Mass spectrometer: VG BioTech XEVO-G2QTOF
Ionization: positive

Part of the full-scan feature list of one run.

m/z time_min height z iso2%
184.986 4.65 2.0e2 - -
581.209 4.65 1.7e2 - -
181.125 4.65 1.6e2 - -
190.957 4.65 1.6e2 - -
215.102 4.65 1.2e2 - -
167.142 4.65 1.2e2 - -
629.156 4.66 2.1e2 - -
631.221 4.66 1.7e2 - -
509.190 4.66 1.2e2 - -
119.085 4.67 2.1e2 - -
191.146 4.67 3.7e2 - -
195.137 4.70 1.6e2 - -
171.105 4.70 1.4e2 - -
111.523 4.70 1.3e2 - -
609.167 4.71 2.1e2 - -
606.281 4.71 1.7e2 - -
125.096 4.71 1.3e2 - -
153.125 4.71 1.7e2 - -
528.191 4.71 1.6e2 - -
159.963 4.71 1.4e2 - -
173.154 4.71 1.3e2 - -
465.102 4.71 1.2e2 - -
836.291 4.72 1.9e2 - -
130.006 4.72 1.4e2 - -
175.150 4.73 1.4e2 - -
625.152 4.73 3.8e2 1 -
621.264 4.73 2.0e2 - -
529.181 4.73 1.6e2 - -
806.315 4.73 1.5e2 - -
563.201 4.73 1.4e2 - -
834.251 4.73 2.2e2 - -
625.162 4.73 1.9e2 - -
620.250 4.74 2.7e2 - -
182.985 4.74 2.6e2 - -
157.999 4.74 2.6e2 - -
643.174 4.75 3.0e2 - -
186.955 4.75 2.9e2 - -
565.199 4.75 1.9e2 - -
225.146 4.75 1.7e2 - -
705.229 4.75 2.6e2 - -
155.107 4.75 1.6e2 - -
133.102 4.75 1.2e2 - -
630.210 4.76 3.0e2 - -
692.239 4.76 2.7e2 - -
457.210 4.76 1.9e2 - -
566.225 4.76 1.8e2 - -
450.112 4.76 1.2e2 - -
821.262 4.76 1.8e2 - -
112.021 4.76 1.8e2 - -
632.200 4.77 2.8e2 - -
199.990 4.77 1.7e2 - -
141.957 4.77 1.3e2 - -
110.020 4.78 3.6e2 - -
130.010 4.78 2.3e2 - -
209.152 4.78 2.2e2 - -
821.303 4.78 1.3e2 1 -
211.129 4.78 2.0e2 - -
181.123 4.78 1.7e2 - -
133.100 4.78 1.4e2 - -
130.048 4.78 1.3e2 - -
620.269 4.78 1.3e2 - -
186.957 4.79 2.4e2 - -
359.139 4.79 1.6e2 - -
877.771 4.79 1.6e2 - -
195.995 4.79 1.4e2 - -
139.111 4.79 1.3e2 - -
509.181 4.80 4.2e2 - -
237.152 4.80 1.3e2 - -
1006.637 4.80 1.2e2 - -
877.783 4.81 1.2e2 - -
112.017 4.82 4.0e2 - -
143.040 4.82 1.9e2 - -
355.102 4.82 1.4e2 - -
779.287 4.82 1.3e2 - -
125.094 4.85 2.2e2 - -
387.273 4.85 2.0e2 - -
566.220 4.85 1.8e2 - -
607.139 4.85 1.6e2 - -
163.035 4.86 2.2e2 - -
607.151 4.86 1.7e2 - -
690.220 4.87 2.0e2 - -
571.257 4.88 2.5e2 - -
195.136 4.88 1.8e2 - -
779.238 4.89 4.1e2 - -
553.257 4.89 4.0e2 - -
158.002 4.89 4.0e2 - -
211.130 4.89 1.4e2 - -
195.130 4.89 1.3e2 - -
449.105 4.90 3.2e2 - -
377.291 4.90 1.8e2 - -
139.986 4.90 1.3e2 - -
301.623 4.91 1.6e2 - -
529.207 4.91 1.4e2 - -
113.962 4.91 1.3e2 - -
148.059 4.91 1.3e2 - -
359.282 4.91 3.0e2 - -
458.206 4.91 1.6e2 - -
169.119 4.91 1.3e2 - -
689.250 4.92 1.9e2 - -
305.243 4.92 1.5e2 - -
